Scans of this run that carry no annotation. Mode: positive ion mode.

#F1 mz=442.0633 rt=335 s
116.063 15
121.104 10
138.018 12
153.980 14
169.127 14
191.086 11
196.042 10
204.059 11
205.057 12
207.026 19
209.048 11
221.072 13
223.015 36
235.016 14
237.009 22
242.098 15
245.002 13
252.065 17
259.047 11
264.125 12
270.012 11
271.984 19
277.064 100
280.066 14
286.113 16
327.044 25
330.050 13
331.911 14

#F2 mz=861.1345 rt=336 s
132.904 3
138.017 10
162.066 3
207.210 3
252.818 4
258.840 3
271.989 5
277.064 12
278.072 3
279.060 9
288.035 3
288.908 4
299.038 3
306.066 5
327.041 74
328.045 14
329.039 26
330.048 5
345.049 11
387.019 7
388.997 3
415.188 3
438.175 3
442.067 100
443.070 22
444.009 4
444.067 38
445.073 6

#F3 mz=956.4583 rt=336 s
138.019 9
203.979 5
229.875 5
235.052 5
236.051 5
241.158 5
255.263 6
264.805 7
277.066 14
277.155 6
278.758 7
305.063 5
317.338 5
327.043 91
328.044 20
329.037 17
330.058 10
347.055 6
385.365 5
387.014 8
419.074 5
437.214 8
442.069 100
443.072 31
444.066 46
445.067 11
537.393 22
538.412 8

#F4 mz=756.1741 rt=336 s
123.939 20
146.097 18
159.997 17
235.052 17
270.974 19
271.102 17
277.067 33
305.060 17
319.220 18
326.980 16
327.041 75
328.042 30
329.042 60
337.281 18
338.111 24
341.177 23
345.058 32
387.039 19
395.194 18
419.869 19
442.069 100
442.139 18
443.065 17
444.065 54
445.090 18
619.081 17
657.728 18
754.507 20

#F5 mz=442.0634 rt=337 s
108.137 21
117.039 18
138.016 34
141.065 18
154.970 16
183.091 17
192.036 17
195.071 17
198.100 19
203.020 20
205.067 22
223.016 22
223.924 17
231.054 25
235.014 19
237.016 17
238.092 20
241.081 17
241.102 17
242.089 39
249.078 17
251.118 22
257.156 19
277.065 100
279.055 34
279.077 19
309.064 17
327.045 34

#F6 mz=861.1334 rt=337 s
138.017 13
147.916 3
162.045 3
204.076 3
219.090 3
245.001 5
259.052 7
277.064 10
278.059 3
279.062 6
279.250 3
282.114 3
284.980 3
289.987 4
327.041 46
328.042 22
329.037 13
330.002 3
330.044 4
344.043 3
345.056 8
346.065 3
428.382 3
441.143 3
442.069 100
443.075 23
444.065 31
445.072 5

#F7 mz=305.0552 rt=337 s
116.933 46
126.978 46
160.852 53
166.869 16
167.987 72
201.870 35
212.232 100
224.023 38
231.026 50
240.994 38
243.146 34
244.180 47
252.969 63
260.110 49
277.072 54

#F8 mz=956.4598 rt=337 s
138.018 4
150.979 4
178.975 4
271.135 5
273.983 5
277.062 9
289.791 4
313.045 4
326.976 4
327.041 65
328.048 9
329.037 10
331.035 4
332.099 4
345.046 6
364.673 6
367.663 5
387.010 7
423.109 4
436.311 4
437.196 5
442.066 100
443.073 18
444.064 35
445.065 10
446.055 4
537.393 15
538.398 5

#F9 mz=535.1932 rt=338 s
138.154 2
146.022 4
151.910 3
183.886 2
230.076 4
239.756 2
242.085 2
258.084 5
272.181 2
273.105 26
274.105 9
287.853 2
291.114 12
349.949 2
351.119 3
377.117 9
378.125 2
394.154 2
401.183 3
404.883 2
405.117 5
406.126 5
417.421 2
420.059 3
420.135 100
421.139 38
422.140 9
451.837 3

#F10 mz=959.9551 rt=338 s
107.971 11
118.974 12
138.013 11
139.180 15
196.093 11
246.956 11
259.064 11
280.069 10
313.147 11
326.911 13
327.041 32
328.034 10
329.045 19
345.055 10
347.045 13
357.322 15
405.656 14
413.264 12
441.741 15
442.069 100
443.072 12
444.069 26
445.052 13
479.009 13
538.420 14
630.313 12
696.576 14
813.783 11

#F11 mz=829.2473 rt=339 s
226.954 14
264.099 15
268.027 18
271.979 15
295.059 15
327.038 32
330.042 17
344.143 17
392.177 14
393.033 18
398.024 16
406.274 20
407.213 14
410.183 100
410.384 14
410.703 14
411.184 26
437.199 16
438.192 15
442.063 14
442.121 17
444.078 19
457.213 17
516.226 13
537.405 15
538.416 23
623.113 20
722.034 17

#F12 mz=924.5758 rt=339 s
182.894 5
233.964 6
260.961 6
297.317 5
342.955 5
392.180 9
410.183 67
411.193 32
412.148 7
416.905 5
420.135 8
428.501 5
453.961 7
454.946 5
471.041 5
493.478 5
537.397 14
538.397 8
602.026 6
619.472 6
677.986 9
782.422 6
790.000 14
790.995 5
881.301 5
900.620 6
922.013 100
923.006 29

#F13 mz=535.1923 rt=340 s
144.963 3
179.185 3
186.872 3
222.135 3
257.315 3
258.080 5
258.869 3
259.080 5
273.104 36
273.154 3
273.726 3
274.108 9
291.059 5
291.113 15
292.065 3
295.353 3
351.055 3
377.113 12
378.111 3
405.112 8
406.129 4
410.279 3
419.750 3
420.135 100
420.515 3
421.140 41
422.141 9
529.203 3

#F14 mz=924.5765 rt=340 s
109.016 5
158.964 6
211.124 7
283.892 8
321.929 6
325.101 7
343.143 6
369.929 5
392.189 5
407.454 6
408.310 7
410.185 69
411.190 18
431.961 5
453.961 6
454.937 5
537.395 11
563.990 5
565.933 8
565.977 9
657.979 10
677.983 6
678.984 7
789.988 11
807.994 8
808.206 5
922.012 100
923.017 38

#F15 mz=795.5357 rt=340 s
113.899 18
199.122 17
202.969 17
223.088 16
236.158 26
243.127 16
302.182 22
369.206 19
372.187 17
372.802 19
373.113 16
410.177 62
410.311 17
428.188 16
438.100 17
438.196 16
472.177 18
504.759 13
506.258 17
537.400 15
552.750 15
599.689 20
613.098 16
652.744 15
714.300 20
727.193 13
780.102 15
795.540 100

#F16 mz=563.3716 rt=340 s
143.019 59
158.967 44
174.101 60
184.121 61
248.105 100
299.889 37
314.893 59
343.135 49
353.259 54
364.878 56
431.183 39
461.889 59
497.186 36
523.231 40
561.365 56
561.407 43

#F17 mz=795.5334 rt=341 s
155.960 53
215.128 62
242.925 55
243.729 37
274.956 29
288.930 40
303.030 46
308.001 32
362.866 56
377.102 47
377.860 44
380.170 50
411.307 35
438.187 45
441.280 53
488.934 49
490.930 55
508.791 38
516.840 59
531.751 36
537.398 62
538.390 100
577.335 41
616.987 44
623.982 35
655.080 40
657.879 40
699.883 31

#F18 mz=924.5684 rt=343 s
135.004 2
141.962 2
172.019 2
236.966 2
247.938 2
250.912 3
265.939 2
317.939 2
328.973 2
364.289 2
370.224 2
408.169 100
409.172 32
409.265 2
410.169 2
410.175 3
411.173 3
463.151 2
471.732 2
537.387 5
538.404 3
539.403 4
565.962 2
677.977 5
789.983 5
922.012 42
923.007 11

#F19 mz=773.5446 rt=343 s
257.109 24
258.110 4
275.120 26
276.122 6
284.120 4
285.105 12
286.109 4
303.115 12
304.117 4
368.173 2
386.187 100
387.190 32
388.193 6

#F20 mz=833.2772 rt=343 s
176.885 20
177.015 15
270.922 15
275.126 21
336.155 16
339.337 16
349.055 14
363.420 17
364.055 18
383.082 18
386.197 15
394.051 17
403.226 17
408.169 15
409.175 15
416.092 19
448.110 100
449.108 45
450.111 31
451.096 15
466.117 25
476.116 14
477.812 16
532.743 14
546.092 14
604.240 21
604.876 15
700.632 15

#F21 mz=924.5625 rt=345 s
222.975 3
224.959 3
263.048 3
287.907 2
314.335 2
325.003 3
342.899 3
367.064 3
400.020 2
402.004 3
405.283 3
408.170 100
408.869 2
409.038 3
409.169 25
410.173 10
411.171 3
420.145 4
457.907 3
467.303 3
537.400 5
565.955 3
566.019 3
677.972 4
678.991 3
789.982 6
922.009 58
923.012 8

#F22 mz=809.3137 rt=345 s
135.002 30
188.101 44
262.010 27
273.117 32
297.928 39
320.166 39
343.131 32
344.128 33
364.935 36
376.925 43
386.142 30
409.179 28
424.143 100
425.138 26
436.776 36
436.864 39
520.303 36
520.748 28
525.761 39
554.749 56
594.689 45
620.775 41
666.972 27
705.265 30
710.401 41
719.480 28
752.877 50
768.731 31

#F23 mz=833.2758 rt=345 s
204.921 12
257.104 12
260.813 16
283.094 14
284.123 13
294.857 12
345.928 13
346.039 15
364.057 13
368.063 11
384.224 12
394.055 13
408.171 28
448.111 100
448.158 12
449.117 49
449.517 17
450.107 24
450.530 11
451.113 18
451.164 13
464.094 15
466.111 21
467.139 11
468.103 11
476.134 12
571.092 12
612.792 18

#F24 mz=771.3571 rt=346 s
96.963 2
113.091 3
121.975 3
183.791 3
192.989 2
221.054 2
257.053 2
257.108 24
258.116 9
275.119 25
276.122 10
280.092 3
284.118 8
285.102 13
286.111 3
287.104 2
302.122 3
303.117 16
304.104 3
304.128 4
305.121 4
353.121 3
368.183 3
369.191 3
386.189 100
387.191 49
388.194 5
437.201 2

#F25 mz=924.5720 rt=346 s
321.929 3
408.046 2
408.169 100
409.107 2
409.173 40
410.175 8
453.956 2
537.396 6
538.396 3
565.957 3
789.992 8
922.007 27
923.011 9

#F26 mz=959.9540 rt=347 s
135.007 52
225.019 33
226.948 40
277.162 35
308.019 39
364.054 31
385.935 36
409.163 30
411.114 34
431.130 45
446.093 30
448.108 95
449.115 50
450.101 100
451.100 40
466.091 66
466.125 42
468.112 49
479.105 42
537.407 30
539.111 36
541.359 50
645.792 39
646.713 35
690.748 32
713.280 38
888.566 31
904.806 31

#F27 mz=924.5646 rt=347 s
95.015 2
164.967 2
238.956 2
243.124 2
356.412 2
408.170 100
409.172 32
410.173 4
411.193 2
514.238 2
537.393 12
538.408 4
677.973 3
685.115 2
694.655 2
789.996 4
790.943 2
922.010 43
923.013 7

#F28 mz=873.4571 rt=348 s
128.955 23
156.983 26
233.946 18
325.075 33
357.153 23
358.165 30
359.066 20
361.056 27
386.174 18
408.167 23
417.918 21
440.858 17
469.302 24
487.378 24
492.546 18
502.031 17
529.322 18
537.395 100
538.062 22
538.409 69
539.399 29
554.113 18
583.785 23
721.334 22
728.235 27
728.977 22
756.640 22
865.977 19

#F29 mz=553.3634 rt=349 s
108.081 41
115.969 40
162.938 27
169.015 35
198.048 25
211.003 45
220.929 43
233.092 59
243.835 16
251.098 23
272.306 34
288.887 30
289.157 100
289.201 32
290.163 45
333.918 18
357.149 12
377.114 19
387.140 43
414.492 5
428.073 29
442.841 53
465.330 30
490.163 21
492.038 30
492.250 41
551.323 30
551.356 36

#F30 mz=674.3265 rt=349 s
96.959 6
128.954 7
135.011 6
207.115 6
209.099 7
212.198 6
231.907 6
233.748 7
265.897 8
290.038 10
343.139 6
343.172 7
348.045 6
378.724 6
397.186 5
408.167 100
409.175 45
410.174 6
410.335 7
411.170 6
411.312 6
457.298 6
518.017 7
533.129 5
596.836 5
610.985 8
617.348 5
621.053 5

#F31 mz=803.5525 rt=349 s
133.023 8
228.956 6
233.091 7
289.155 12
289.719 5
290.152 5
320.230 7
347.982 5
370.224 6
383.203 6
398.330 5
444.103 5
448.437 7
456.762 5
479.767 5
485.508 6
495.753 6
537.305 6
537.392 100
538.399 44
539.406 18
540.419 5
540.886 5
541.090 5
541.456 7
675.795 6
724.973 6
788.093 5

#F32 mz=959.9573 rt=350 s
123.937 34
157.107 48
166.063 41
275.127 32
281.886 46
343.131 35
402.838 27
442.083 29
448.099 100
448.235 40
449.111 34
456.136 39
537.387 38
537.420 37
563.030 33
597.079 27
623.713 22
625.972 39
652.138 25
697.794 32
702.962 23
709.250 26
714.230 37
724.088 44
724.377 41
790.111 26
806.079 41
922.031 50

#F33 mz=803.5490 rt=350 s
179.137 6
207.932 6
250.893 8
266.056 9
273.137 6
280.871 8
287.201 8
289.155 10
296.277 7
338.978 7
347.926 7
357.148 7
374.047 11
378.085 8
408.181 9
420.194 12
423.121 7
467.896 6
514.133 7
537.395 100
537.660 6
538.391 33
539.384 7
539.461 9
540.402 6
555.607 6
665.682 8
703.500 7

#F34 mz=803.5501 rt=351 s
240.187 12
272.923 16
276.867 19
288.217 10
289.159 25
303.165 16
343.124 16
345.110 11
351.241 16
405.159 16
477.124 13
496.360 11
520.730 13
537.286 11
537.393 100
538.403 54
538.473 12
539.413 11
540.386 10
540.423 11
541.780 14
566.132 13
569.053 15
580.169 13
613.709 16
691.017 10
715.492 12
733.087 10

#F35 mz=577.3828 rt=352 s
137.952 59
146.998 83
158.959 69
199.088 74
217.200 85
222.939 54
225.855 78
230.914 33
240.913 69
240.954 48
242.963 78
253.102 57
269.256 39
287.147 54
288.920 59
299.076 83
312.126 61
326.918 74
330.230 56
343.128 41
380.919 74
386.291 69
393.222 69
395.051 61
409.195 54
446.109 76
463.280 100
532.118 33

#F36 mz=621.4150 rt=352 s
107.967 30
168.937 35
186.945 31
198.948 28
240.961 35
278.897 34
282.274 29
333.124 24
359.839 34
395.190 26
408.137 34
408.173 29
410.319 26
429.156 28
436.215 33
447.127 24
467.117 28
470.936 31
540.127 33
563.474 40
574.135 29
574.278 24
577.315 25
578.323 23
579.350 24
605.830 23
615.277 25
621.413 100

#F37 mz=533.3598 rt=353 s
104.999 26
128.959 28
145.931 20
205.001 14
227.149 31
232.007 21
236.895 28
272.174 18
280.835 25
293.898 26
302.867 17
303.997 20
320.223 23
348.925 27
369.221 25
388.245 17
399.976 23
405.191 23
412.151 17
420.137 24
427.718 14
448.089 11
449.116 11
472.826 37
479.122 14
480.517 16
528.928 39
533.364 100

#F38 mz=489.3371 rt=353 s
140.958 69
203.028 76
208.044 60
217.942 67
220.950 67
281.997 53
285.161 58
291.079 58
317.206 60
333.144 31
349.067 47
354.700 18
356.122 29
363.125 69
371.193 100
401.153 75
403.154 55
404.915 24
405.107 64
405.171 80
409.191 87
420.186 56
432.101 44
438.192 75
487.250 56

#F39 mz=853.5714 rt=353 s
238.958 14
315.228 13
329.095 15
329.239 14
337.087 11
338.106 23
339.917 14
345.021 9
346.935 20
357.156 11
360.916 12
408.169 17
424.879 12
514.589 12
516.768 13
530.733 15
537.398 14
538.390 12
540.821 12
556.034 13
574.789 15
579.249 13
658.906 12
698.673 14
710.337 11
809.026 9
851.692 10
853.578 100

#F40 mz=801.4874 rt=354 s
135.002 12
144.966 9
147.000 13
214.119 11
220.938 10
289.178 9
315.175 10
369.148 10
404.186 13
408.183 13
413.207 16
458.946 12
499.932 13
523.299 11
535.341 13
537.393 41
538.391 13
538.926 12
561.096 13
585.734 9
664.255 11
678.737 14
679.686 10
742.694 10
778.435 17
780.785 14
799.065 13
801.496 100

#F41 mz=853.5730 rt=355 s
204.059 21
253.314 46
268.115 16
310.925 18
357.100 18
406.157 30
441.995 20
447.995 22
472.168 23
510.777 18
515.009 24
523.946 27
537.388 20
554.595 15
562.969 19
576.790 16
581.076 14
589.864 24
597.074 17
618.070 20
667.028 17
675.107 19
676.773 14
807.974 14
808.013 15
816.584 14
840.121 23
853.582 100

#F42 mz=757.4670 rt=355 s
200.106 12
215.093 15
228.122 12
241.098 15
303.276 10
308.183 10
363.071 10
367.147 13
403.246 13
425.162 10
435.218 13
460.846 14
472.263 10
538.399 12
561.096 11
621.802 9
624.201 10
632.563 9
685.281 16
688.667 15
691.411 8
710.396 11
711.967 8
733.772 11
735.379 13
752.768 11
755.380 10
757.468 100

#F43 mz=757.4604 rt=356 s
135.002 17
149.922 23
155.069 16
227.059 15
250.163 19
290.160 15
309.124 15
338.802 13
362.195 16
375.057 13
403.179 15
407.183 16
411.159 17
439.105 16
448.792 21
520.812 16
537.375 13
538.381 21
562.634 18
569.790 19
596.404 14
606.414 18
607.949 13
642.100 16
704.753 16
754.758 14
755.332 14
757.471 100

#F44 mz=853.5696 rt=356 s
106.124 30
268.832 32
337.107 32
337.203 26
338.114 35
338.228 32
344.132 26
357.145 29
371.159 25
372.176 30
386.088 26
386.119 26
386.150 26
388.119 30
402.743 33
407.194 46
408.158 26
437.222 30
471.163 58
489.908 25
499.136 30
508.782 26
516.823 27
537.405 48
538.410 30
686.814 28
733.325 26
853.580 100

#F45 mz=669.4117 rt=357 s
97.096 6
111.045 9
127.038 6
155.067 7
158.967 6
171.069 6
187.090 7
201.076 7
213.110 6
230.020 6
243.118 14
287.151 6
298.316 6
318.164 6
331.175 6
347.147 6
354.813 6
354.899 6
376.828 6
407.168 7
445.244 6
497.137 7
528.227 7
529.802 6
537.213 7
537.402 7
566.625 8
669.413 100

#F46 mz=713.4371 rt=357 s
111.869 1
134.997 10
220.938 10
247.100 10
275.857 7
287.144 10
288.927 9
329.109 12
371.162 12
372.179 11
377.226 1
386.124 9
408.184 9
435.168 8
439.154 9
493.672 4
537.408 12
591.799 8
651.930 5
708.943 6
710.878 9
711.430 11
713.447 100

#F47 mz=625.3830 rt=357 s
116.046 6
121.064 8
128.954 9
136.005 9
155.069 7
185.081 8
199.096 7
200.103 7
201.949 8
203.022 7
211.075 6
215.090 6
231.096 6
243.121 6
331.170 7
374.833 6
385.180 6
391.192 6
419.236 6
450.091 7
460.166 7
527.852 7
537.404 7
538.367 9
553.297 6
570.317 6
607.115 7
625.391 100

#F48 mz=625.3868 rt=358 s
111.045 6
119.937 6
150.928 7
184.107 6
185.080 6
188.087 5
199.096 7
200.106 6
215.091 9
220.941 6
229.109 9
243.124 5
257.139 6
259.119 6
271.157 7
369.163 6
375.205 6
376.197 6
391.198 11
421.215 6
483.186 5
513.275 6
553.305 6
581.594 6
584.227 6
586.485 6
623.402 9
625.391 100

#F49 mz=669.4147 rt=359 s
117.013 26
120.990 25
155.056 29
189.014 21
199.099 21
226.942 24
243.120 25
287.137 21
313.231 29
317.146 26
373.151 31
382.023 23
391.849 24
405.179 36
419.163 41
422.200 29
426.201 34
431.840 23
441.297 28
466.881 28
473.163 24
475.756 38
511.812 34
537.393 26
597.765 26
666.298 29
666.440 26
669.424 100

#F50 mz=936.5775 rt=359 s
129.969 14
144.934 12
162.058 11
195.964 19
344.271 13
371.143 12
379.460 12
398.901 14
401.027 12
414.847 12
419.191 11
422.182 100
423.182 41
424.184 24
425.195 11
427.722 12
447.847 16
537.395 22
538.366 19
538.403 23
556.644 11
599.756 13
637.729 11
752.997 17
763.277 15
801.052 14
888.439 12
930.542 14

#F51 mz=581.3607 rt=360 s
111.041 8
156.072 6
186.095 8
188.066 8
200.095 6
212.997 7
215.096 7
218.098 8
220.982 6
227.995 8
230.108 7
243.123 12
253.923 9
254.110 7
259.128 6
271.144 6
307.118 7
331.181 8
349.171 8
355.143 7
409.215 7
417.332 8
424.888 8
469.258 7
491.140 7
577.914 8
579.360 7
581.366 100

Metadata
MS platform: maXis
Study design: Spectral library of NIH Natural Product Library compounds, each acquired as a single pure compound at 10 µM in methanol by LC-MS/MS. There is no biological comparison; the runs serve as reference spectra.
Run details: material: natural product library compound MLS001146633; method: Bruker maXis qTOF, positive ESI, C18 reversed phase LC-MS/MS; run type: standard
Study: NIH Natural Products Library
